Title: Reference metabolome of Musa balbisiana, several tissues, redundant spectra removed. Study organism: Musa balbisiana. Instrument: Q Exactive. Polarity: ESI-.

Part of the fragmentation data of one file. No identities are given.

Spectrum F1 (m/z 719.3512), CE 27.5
#m/z;relative abundance
335.2234;10000
659.3298;1680
336.2267;970
119.0342;940
101.0235;880
59.0126;680
71.0127;680
161.0450;580
557.2985;560
539.2850;540

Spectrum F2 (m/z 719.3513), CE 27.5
#m/z;relative abundance
209.1182;10000
719.3511;9429
197.1181;6621
687.3248;5439
169.1230;5259
61.9872;2130
71.0127;1130
59.0127;1100
688.3286;960
83.0492;840

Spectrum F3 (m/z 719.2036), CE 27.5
#m/z;relative abundance
377.0863;10000
341.1096;2061
378.0894;920
89.0234;740
59.0126;620
71.0126;570
215.0325;400
179.0556;390
101.0234;360

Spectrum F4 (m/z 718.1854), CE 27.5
#m/z;relative abundance
61.9872;10000

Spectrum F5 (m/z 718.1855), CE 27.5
#m/z;relative abundance
61.9872;10000

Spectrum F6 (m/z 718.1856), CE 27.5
#m/z;relative abundance
61.9872;10000
145.0289;560

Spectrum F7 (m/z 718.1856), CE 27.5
#m/z;relative abundance
61.9872;10000
145.0289;720
655.1898;350

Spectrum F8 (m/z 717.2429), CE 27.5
#m/z;relative abundance
59.0126;10000
717.2436;9219
599.2162;3501
657.2210;1700
496.1391;1591
571.1829;1200
567.1899;1010
600.2187;940
497.1436;930
277.2175;810

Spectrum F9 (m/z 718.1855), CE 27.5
#m/z;relative abundance
61.9872;10000
145.0289;960
655.1898;400

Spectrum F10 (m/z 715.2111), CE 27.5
#m/z;relative abundance
145.0289;10000
117.0338;3130
655.1902;2939
61.9872;870
59.0127;810
119.0495;640
656.1921;530
146.0324;520
152.0713;510
163.0394;480

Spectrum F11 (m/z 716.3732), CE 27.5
#m/z;relative abundance
61.9872;10000

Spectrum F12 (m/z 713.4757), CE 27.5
#m/z;relative abundance
713.4749;10000
677.4985;250
96.9591;100
83.0490;60
98.9547;50

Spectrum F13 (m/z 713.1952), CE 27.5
#m/z;relative abundance
161.0238;10000
133.0288;4280
713.1946;2170
59.0126;640
162.0272;500
671.1839;490
61.9872;380

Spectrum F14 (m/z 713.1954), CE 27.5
#m/z;relative abundance
161.0240;10000
133.0289;4319
713.1948;2010
59.0127;660
162.0273;470
671.1846;450
132.0210;320

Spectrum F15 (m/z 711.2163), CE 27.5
#m/z;relative abundance
59.0127;10000
269.1036;1030
71.0127;870
101.0235;700
311.1146;630
85.0285;470
161.0449;420
113.0236;380
73.0283;350

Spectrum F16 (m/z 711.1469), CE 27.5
#m/z;relative abundance
96.9591;10000
78.9579;440
145.0289;360

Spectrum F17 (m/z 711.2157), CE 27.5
#m/z;relative abundance
711.2155;10000
152.0109;7778
108.0208;7622
96.9591;6050
315.0729;3540
109.0288;3330
153.0189;2991
357.0830;1210
59.0126;1110
83.0128;1090

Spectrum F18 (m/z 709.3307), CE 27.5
#m/z;relative abundance
59.0126;10000
235.1190;1899
277.1298;1190
101.0235;950
71.0127;740
173.0451;610
161.0450;400
85.0284;390
113.0235;320

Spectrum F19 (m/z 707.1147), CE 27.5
#m/z;relative abundance
96.9591;10000

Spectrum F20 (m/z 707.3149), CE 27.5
#m/z;relative abundance
59.0127;10000
235.1189;1949
277.1298;1320
101.0235;1040
71.0127;820
85.0285;480
161.0451;480
113.0236;430
73.0283;310

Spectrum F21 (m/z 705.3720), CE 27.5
#m/z;relative abundance
209.1181;10000
227.1288;1429
210.1215;680
253.0931;550
61.9872;470
83.0491;440
163.1122;350
71.0127;330

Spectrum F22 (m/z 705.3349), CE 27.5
#m/z;relative abundance
307.1922;10000
289.1816;6802
397.1360;4871
59.0126;4470
71.0127;4250
415.1469;4109
89.0234;3789
209.1182;3369
101.0235;3320
245.1914;1810

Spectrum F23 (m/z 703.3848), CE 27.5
#m/z;relative abundance
255.2325;10000
241.1447;8281
78.9579;5898
171.1023;5688
703.3804;5518
209.1188;4319
277.2188;3589
152.9949;2120
504.3722;2070
172.9444;1670

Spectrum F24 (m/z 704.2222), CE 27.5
#m/z;relative abundance
61.9871;10000
59.0126;1510
558.1925;610
644.2308;390
557.1904;330
484.1553;310

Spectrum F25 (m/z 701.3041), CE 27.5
#m/z;relative abundance
701.3040;10000
197.1181;9521
179.1075;750
59.0126;670
69.0334;600
198.1213;570
241.1083;570
71.0127;490
101.0233;440
125.0962;330

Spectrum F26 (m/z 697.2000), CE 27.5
#m/z;relative abundance
145.0289;10000
117.0338;3369
697.2000;1110
163.0396;670
146.0323;460
59.0127;450

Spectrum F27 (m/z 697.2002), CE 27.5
#m/z;relative abundance
145.0289;10000
117.0337;3950
697.1998;1120
163.0395;500
59.0126;480
146.0322;480
119.0494;330

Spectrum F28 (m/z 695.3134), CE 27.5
#m/z;relative abundance
59.0126;10000
695.3116;3269
78.9579;990

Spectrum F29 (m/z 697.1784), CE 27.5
#m/z;relative abundance
59.0126;10000

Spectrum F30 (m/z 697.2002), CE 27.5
#m/z;relative abundance
145.0289;10000
117.0338;3860
697.1994;1160
59.0126;520
163.0396;500
146.0322;490
655.1896;310

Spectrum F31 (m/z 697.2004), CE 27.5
#m/z;relative abundance
145.0289;10000
117.0338;3611
697.1999;1010
163.0396;590
59.0126;540
146.0323;450

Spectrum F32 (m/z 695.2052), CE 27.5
#m/z;relative abundance
353.0883;10000
191.0559;9170
173.0451;8232
135.0445;5552
179.0346;5269
93.0337;2230
354.0927;1020
85.0284;690
137.0238;410
111.0441;400

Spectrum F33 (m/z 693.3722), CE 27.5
#m/z;relative abundance
295.2284;10000
397.1359;2781
415.1465;2520
59.0126;1670
277.2178;1670
71.0127;1331
89.0234;1150
101.0235;1090
195.1386;1060
296.2317;820

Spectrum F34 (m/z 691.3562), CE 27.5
#m/z;relative abundance
293.2129;10000
415.1465;2510
397.1357;2350
59.0126;1460
71.0127;1260
89.0234;1090
101.0235;960
294.2159;840
195.1389;830
223.1339;560

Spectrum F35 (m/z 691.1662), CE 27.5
#m/z;relative abundance
145.0289;10000
209.1181;3740
655.1893;3340
117.0338;3210
201.1130;820
656.1924;600
227.1291;560
119.0494;520
59.0126;500
146.0322;490

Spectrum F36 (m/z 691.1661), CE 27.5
#m/z;relative abundance
145.0289;10000
117.0337;3010
655.1894;2610
59.0126;540
209.1181;520
146.0324;480
163.0394;480
119.0494;450
656.1917;430

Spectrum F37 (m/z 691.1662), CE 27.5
#m/z;relative abundance
145.0289;10000
655.1893;3350
117.0338;3069
656.1928;660
163.0396;580
146.0322;540
59.0127;480
119.0493;380
613.1807;320

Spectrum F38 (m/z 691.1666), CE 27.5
#m/z;relative abundance
145.0289;10000
209.1182;3889
117.0338;2959
655.1895;2450
201.1131;910
59.0127;660
227.1289;560
146.0322;520
163.0397;430
656.1911;420

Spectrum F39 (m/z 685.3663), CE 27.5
#m/z;relative abundance
397.1357;10000
227.2017;7681
59.0127;2920
415.1459;2871
71.0127;2260
101.0234;2090
89.0234;1960
235.0826;970
398.1388;930
119.0344;830

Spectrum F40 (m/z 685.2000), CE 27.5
#m/z;relative abundance
175.0396;10000
160.0161;8159
132.0210;2330
150.0681;1740
685.2031;1520
193.0503;1310
59.0126;1210
179.1075;1040
134.0367;950
176.0431;620

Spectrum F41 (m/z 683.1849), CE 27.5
#m/z;relative abundance
173.0451;10000
93.0336;3159
179.0346;1360
133.0288;1331
135.0445;1240
353.0885;790
177.0190;770
335.0779;670
683.1841;660
155.0346;510

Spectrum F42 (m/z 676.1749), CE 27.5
#m/z;relative abundance
61.9872;10000
145.0289;610

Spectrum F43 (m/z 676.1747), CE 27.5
#m/z;relative abundance
61.9872;10000
145.0289;530

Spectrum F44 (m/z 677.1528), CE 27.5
#m/z;relative abundance
633.1627;10000
289.0514;4390
291.0670;3101
219.0817;2469
247.0767;2430
183.0297;2030
263.0721;1860
634.1665;1780
341.0883;1689
327.0728;1490

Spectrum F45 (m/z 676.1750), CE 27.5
#m/z;relative abundance
61.9872;10000
145.0289;350

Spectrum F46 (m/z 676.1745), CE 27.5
#m/z;relative abundance
61.9872;10000
145.0289;500

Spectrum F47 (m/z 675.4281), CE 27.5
#m/z;relative abundance
59.0127;10000

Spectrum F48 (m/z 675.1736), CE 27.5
#m/z;relative abundance
337.0937;10000
275.0720;8452
175.0397;8008
160.0161;6792
249.0925;5078
613.1727;3911
247.0767;2400
134.0366;2250
193.0501;1801
132.0210;1580

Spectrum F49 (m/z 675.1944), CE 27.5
#m/z;relative abundance
173.0451;10000
337.0935;3040
93.0336;2080
191.0558;1920
119.0494;1700
163.0395;1450
174.0483;460
155.0343;390
111.0444;330
71.0126;320

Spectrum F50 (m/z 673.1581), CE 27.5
#m/z;relative abundance
629.1677;10000
291.0669;6992
209.1182;5879
289.0511;4309
160.0161;3501
175.0396;3469
630.1711;2290
247.0766;2130
219.0815;1980
161.0240;1920

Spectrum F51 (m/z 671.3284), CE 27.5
#m/z;relative abundance
59.0126;10000
141.0163;7002
275.0615;600
293.2132;550
209.1189;410
253.0939;390

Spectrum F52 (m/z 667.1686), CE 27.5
#m/z;relative abundance
59.0126;10000

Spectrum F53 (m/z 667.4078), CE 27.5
#m/z;relative abundance
171.1022;10000
277.2177;4609
253.0932;490
278.2212;440
172.1055;430

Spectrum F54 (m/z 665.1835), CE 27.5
#m/z;relative abundance
258.0689;10000
587.1514;9722
573.1360;7930
605.1625;5659
287.0717;5278
286.0641;3960
61.9872;3201
259.0760;2700
257.0615;2340
588.1534;1851

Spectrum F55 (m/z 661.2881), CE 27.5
#m/z;relative abundance
173.0450;10000
93.0335;3589
135.0445;3130
661.2880;1490
179.0345;1400
443.2445;1340
487.2349;1140
191.0558;950
133.0288;830
137.0237;760

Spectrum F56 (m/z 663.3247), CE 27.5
#m/z;relative abundance
69.0334;10000
185.0088;8960
477.3079;4771
99.0078;2981
663.3260;2240
97.0286;1949
141.0186;660
71.0127;640
478.3120;640
201.1131;590

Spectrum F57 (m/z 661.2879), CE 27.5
#m/z;relative abundance
173.0451;10000
135.0444;8379
443.2444;3550
93.0335;3469
661.2881;2939
133.0288;2859
179.0345;2830
191.0558;1801
487.2350;1780
137.0237;1479

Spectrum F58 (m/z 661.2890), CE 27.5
#m/z;relative abundance
443.2446;10000
191.0558;8452
173.0453;7422
227.1077;4561
93.0336;3220
487.2342;2820
469.2239;2460
135.0446;2010
215.1286;1990
271.0981;1680

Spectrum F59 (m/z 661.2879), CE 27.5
#m/z;relative abundance
173.0451;10000
135.0444;3469
93.0335;3350
661.2878;1940
179.0345;1520
443.2445;1440
487.2347;1320
191.0558;1070
133.0287;1040
137.0238;700

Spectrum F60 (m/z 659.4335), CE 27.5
#m/z;relative abundance
59.0127;10000

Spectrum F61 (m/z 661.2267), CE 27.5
#m/z;relative abundance
661.2264;10000
175.0397;7368
160.0161;5869
161.0716;5171
189.0667;4939
134.0366;3269
485.1785;2800
193.0503;2629
175.0872;1750
203.0826;1240

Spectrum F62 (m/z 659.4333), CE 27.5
#m/z;relative abundance
59.0126;10000

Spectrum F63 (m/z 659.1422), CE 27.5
#m/z;relative abundance
161.0239;10000
571.1620;9058
133.0288;3669
291.0669;3240
135.0445;2830
247.0768;2781
615.1522;2350
145.0289;1980
179.0345;1810
323.0773;1580

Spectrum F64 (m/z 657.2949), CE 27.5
#m/z;relative abundance
657.2944;10000
152.0711;8452
122.0604;5249
570.2498;1260
536.2413;1250
625.2679;1070
107.0367;990
237.0672;910
492.2150;720
358.1198;700

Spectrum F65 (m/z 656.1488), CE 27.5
#m/z;relative abundance
593.1524;10000
285.0408;6289
284.0333;5332
255.0302;3999
61.9872;2200
227.0351;2150
594.1563;1790
229.0511;870
286.0443;610
256.0359;560

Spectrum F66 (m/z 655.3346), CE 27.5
#m/z;relative abundance
59.0126;10000
141.0163;6919
535.2765;470
275.0625;400

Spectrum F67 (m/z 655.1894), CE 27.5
#m/z;relative abundance
145.0289;10000
117.0338;3450
655.1892;880
163.0396;610
59.0126;540
119.0494;480
146.0323;390

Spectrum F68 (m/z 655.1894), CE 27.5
#m/z;relative abundance
145.0289;10000
117.0338;3311
655.1896;950
59.0126;540
146.0323;500
163.0396;460
119.0494;440

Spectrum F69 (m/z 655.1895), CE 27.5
#m/z;relative abundance
145.0289;10000
117.0338;3040
655.1891;1030
163.0397;530
59.0127;460
146.0322;440
119.0494;420

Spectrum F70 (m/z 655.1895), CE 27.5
#m/z;relative abundance
145.0289;10000
117.0338;2949
655.1891;1470
119.0495;490
163.0396;470
59.0126;420
146.0322;420
613.1786;320

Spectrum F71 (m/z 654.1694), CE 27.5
#m/z;relative abundance
492.1158;10000
152.0109;5039
106.0653;4719
150.0555;4470
108.0208;3010
448.1259;2981
153.0188;1610
315.0728;1370
493.1189;1300
109.0288;1220

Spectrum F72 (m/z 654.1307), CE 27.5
#m/z;relative abundance
481.0973;10000
319.0439;4990
317.0284;2040
291.0492;1400
258.0689;1370
482.1008;1360
318.0353;980
128.0347;570
320.0475;500
286.0646;410

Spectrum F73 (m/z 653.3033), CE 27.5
#m/z;relative abundance
78.9579;10000
653.3024;6069
447.1349;590
149.0004;490
285.1266;400
255.2328;370

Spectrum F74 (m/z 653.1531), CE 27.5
#m/z;relative abundance
291.0670;10000
263.0718;7490
247.0768;7412
219.0816;4419
609.1632;1980
93.0335;1150
292.0699;820
111.0444;660
248.0801;570
264.0753;500

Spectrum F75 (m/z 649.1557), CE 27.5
#m/z;relative abundance
145.0288;10000
96.9591;3191
613.1783;2700
117.0337;2571
59.0126;870
163.0397;560
146.0323;520
614.1825;410
96.9683;400
553.1577;370

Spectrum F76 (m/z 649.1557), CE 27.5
#m/z;relative abundance
145.0289;10000
613.1786;3301
117.0338;2600
163.0396;610
614.1822;570
59.0127;560
119.0494;510
146.0323;450
571.1683;390

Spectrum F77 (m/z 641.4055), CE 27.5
#m/z;relative abundance
309.2079;10000
641.4049;6270
291.1975;5308
97.0286;3640
331.1900;3191
262.1192;2271
193.0843;1331
171.1023;1220
137.0966;930
165.1281;920

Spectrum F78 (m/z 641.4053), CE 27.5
#m/z;relative abundance
313.1790;10000
641.4045;8750
309.2078;7969
291.1971;3979
171.1022;2710
331.1900;2520
251.1657;2460
185.0088;1780
71.0491;1610
69.0334;1591

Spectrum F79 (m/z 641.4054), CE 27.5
#m/z;relative abundance
193.0844;10000
137.0965;2539
171.1023;1801
309.2080;1591
331.1896;1450
641.4008;770
69.0334;430
119.0859;410
194.0878;380
125.0965;330

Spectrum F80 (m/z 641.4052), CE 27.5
#m/z;relative abundance
313.1792;10000
641.4044;8940
309.2079;7500
291.1974;3330
171.1023;2690
251.1658;2419
331.1901;2360
61.9872;1450
69.0335;1410
71.0127;1400

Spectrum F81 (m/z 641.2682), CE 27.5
#m/z;relative abundance
641.2672;10000
225.1132;4150
207.1025;2440
59.0126;1580
243.1238;1490
623.2567;1310
71.0127;1290
199.1334;1220
181.1232;1210
89.0234;1110

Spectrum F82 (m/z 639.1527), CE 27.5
#m/z;relative abundance
191.0559;10000
421.1089;7368
403.0982;3430
465.0989;2561
121.0287;2469
639.1517;2050
447.0883;1860
93.0336;1410
85.0285;1360
173.0451;1090

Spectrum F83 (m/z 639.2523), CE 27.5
#m/z;relative abundance
639.2518;10000
197.1181;5229
59.0126;1370
71.0127;1220
89.0234;890
101.0235;840
241.1085;690
179.1068;460
113.0236;400
69.0334;330

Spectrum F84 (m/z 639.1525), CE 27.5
#m/z;relative abundance
421.1090;10000
465.0989;4529
173.0451;4451
191.0559;3640
93.0336;2800
639.1517;2090
375.1032;1920
393.1145;1890
403.0982;1750
259.0768;1689

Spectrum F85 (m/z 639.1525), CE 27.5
#m/z;relative abundance
421.1089;10000
173.0451;4480
121.0287;2959
191.0558;2571
93.0336;2350
403.0982;2260
422.1123;1620
465.0983;1520
406.0851;1379
299.0720;1140

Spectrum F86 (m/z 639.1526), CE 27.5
#m/z;relative abundance
421.1090;10000
465.0989;4390
173.0452;4131
191.0559;3369
93.0336;2649
639.1518;1890
259.0768;1600
393.1147;1541
403.0983;1479
422.1124;1350

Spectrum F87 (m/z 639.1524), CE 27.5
#m/z;relative abundance
421.1089;10000
173.0451;4480
121.0287;2981
191.0558;2639
93.0336;2310
403.0981;2240
465.0986;1520
422.1124;1470
406.0848;1331
639.1519;1150

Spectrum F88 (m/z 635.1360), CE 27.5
#m/z;relative abundance
303.0669;10000
333.0774;8740
318.0539;3860
304.0700;1030
334.0807;1000
317.0465;920
301.0513;840
261.0560;700
290.0589;700
289.0505;430

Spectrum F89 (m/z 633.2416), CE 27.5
#m/z;relative abundance
427.1979;10000
73.0283;3660
59.0126;3450
71.0127;2321
101.0234;2170
428.2013;1180
83.0127;850
113.0235;490
89.0233;400

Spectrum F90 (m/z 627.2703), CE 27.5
#m/z;relative abundance
96.9592;10000
96.9682;1320
78.9579;870

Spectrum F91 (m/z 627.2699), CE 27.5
#m/z;relative abundance
96.9591;10000
78.9579;620

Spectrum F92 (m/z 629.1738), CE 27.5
#m/z;relative abundance
161.0238;10000
133.0288;3840
629.1735;2240
135.0444;720
59.0126;620
179.0345;510
587.1628;480
162.0272;450

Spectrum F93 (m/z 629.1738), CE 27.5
#m/z;relative abundance
161.0239;10000
133.0289;3340
629.1735;2240
135.0446;630
59.0127;590
587.1630;530
162.0273;470
179.0347;440

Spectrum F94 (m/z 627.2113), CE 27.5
#m/z;relative abundance
627.2108;10000
551.1952;3979
495.1687;1770
552.1978;950
481.1505;820
595.1841;790
452.1507;400
496.1716;360
540.1716;350
572.1578;280

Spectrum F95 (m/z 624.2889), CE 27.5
#m/z;relative abundance
61.9872;10000

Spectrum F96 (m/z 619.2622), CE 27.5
#m/z;relative abundance
59.0126;10000
71.0127;5161
89.0234;4580
101.0235;3950
113.0236;3169
73.0284;2300
119.0342;1830
161.0450;1770
85.0284;1390
179.0555;990

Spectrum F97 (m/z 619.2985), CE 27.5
#m/z;relative abundance
88.9870;10000
89.0234;1630
60.9919;1580

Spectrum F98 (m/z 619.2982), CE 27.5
#m/z;relative abundance
88.9870;10000
89.0234;2200
60.9919;1560
323.2230;940
88.0029;390
59.0126;370
253.0934;330

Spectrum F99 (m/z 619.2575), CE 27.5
#m/z;relative abundance
459.1836;10000
533.2203;8408
619.2574;7871
518.1971;4561
460.1874;1750
473.1991;1630
416.1651;1520
534.2238;1440
474.2060;730
532.2129;690

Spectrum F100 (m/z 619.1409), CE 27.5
#m/z;relative abundance
619.1411;10000
501.1149;950
545.1036;720
604.1165;700
473.1190;650
517.1086;500
489.1136;450
445.1268;310
500.1071;300
544.0936;290

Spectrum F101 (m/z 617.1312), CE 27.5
#m/z;relative abundance
573.1414;10000
219.0814;8252
137.0237;6890
247.0766;6450
281.0672;4761
93.0335;4680
529.1517;3469
289.0511;3040
291.0666;2981
263.0716;1930

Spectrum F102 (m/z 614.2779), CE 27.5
#m/z;relative abundance
96.9591;10000

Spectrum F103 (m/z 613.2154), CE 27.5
#m/z;relative abundance
69.0334;10000
185.0090;9639
145.0290;3359
99.0079;2681
97.0286;2080
265.1454;1440
117.0339;1030
613.2135;930
173.0452;880
59.0127;780

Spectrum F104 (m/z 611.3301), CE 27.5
#m/z;relative abundance
611.3309;10000
59.0126;2271
449.2761;1990
71.0127;1780
101.0234;1030
89.0234;990
113.0235;600
152.0711;590
85.0284;560
122.0602;540

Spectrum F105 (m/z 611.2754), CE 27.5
#m/z;relative abundance
96.9591;10000
96.9684;2260
78.9579;1470

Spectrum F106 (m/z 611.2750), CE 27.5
#m/z;relative abundance
96.9592;10000
96.9684;2200
78.9579;1420

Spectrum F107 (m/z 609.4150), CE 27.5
#m/z;relative abundance
609.4144;10000
293.2129;7349
275.2021;6611
171.1022;5601
315.1945;3569
121.1015;2190
359.1847;980
278.1141;900
276.2059;560
294.2171;560

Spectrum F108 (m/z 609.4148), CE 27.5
#m/z;relative abundance
293.2130;10000
278.1141;6880
95.0493;3479
315.1948;3391
609.4150;1860
246.1238;1260
195.1388;1000
223.1341;840
294.2162;840
275.2025;450

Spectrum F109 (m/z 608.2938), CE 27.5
#m/z;relative abundance
61.9872;10000

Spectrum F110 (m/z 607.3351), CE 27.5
#m/z;relative abundance
61.9872;10000
311.2237;7939
253.0933;2400
293.2131;1390
59.0126;1240
171.1023;1040
312.2288;630
101.0235;500
211.1340;490
71.0126;450

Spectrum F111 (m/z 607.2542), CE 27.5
#m/z;relative abundance
607.2539;10000
152.9953;6450
61.9872;5679
291.1973;4929
78.9579;4780
165.1280;2380
241.0121;1970
247.2071;1250
315.0492;1040
96.9686;1010

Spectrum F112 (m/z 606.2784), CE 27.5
#m/z;relative abundance
61.9872;10000

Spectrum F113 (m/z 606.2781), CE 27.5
#m/z;relative abundance
61.9872;10000

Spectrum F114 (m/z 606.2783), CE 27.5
#m/z;relative abundance
61.9872;10000

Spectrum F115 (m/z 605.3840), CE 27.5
#m/z;relative abundance
291.1973;10000
605.3839;4370
165.1280;2920
313.1793;2419
88.9870;2050
247.2070;1429
273.1869;830
244.1085;810
292.2005;730
93.0336;440

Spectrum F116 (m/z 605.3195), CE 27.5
#m/z;relative abundance
501.3080;10000
59.0126;6382
519.3184;2490
71.0127;1429
502.3111;1370
85.0284;1240
101.0235;950
362.1951;670
113.0235;660
73.0285;500

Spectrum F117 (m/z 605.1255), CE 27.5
#m/z;relative abundance
303.0667;10000
304.0703;1120
259.0767;410
302.0591;390
605.1255;360
301.0513;340

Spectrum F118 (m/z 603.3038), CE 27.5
#m/z;relative abundance
88.9870;10000
89.0234;5679
60.9919;1610
88.0030;730
87.0078;480
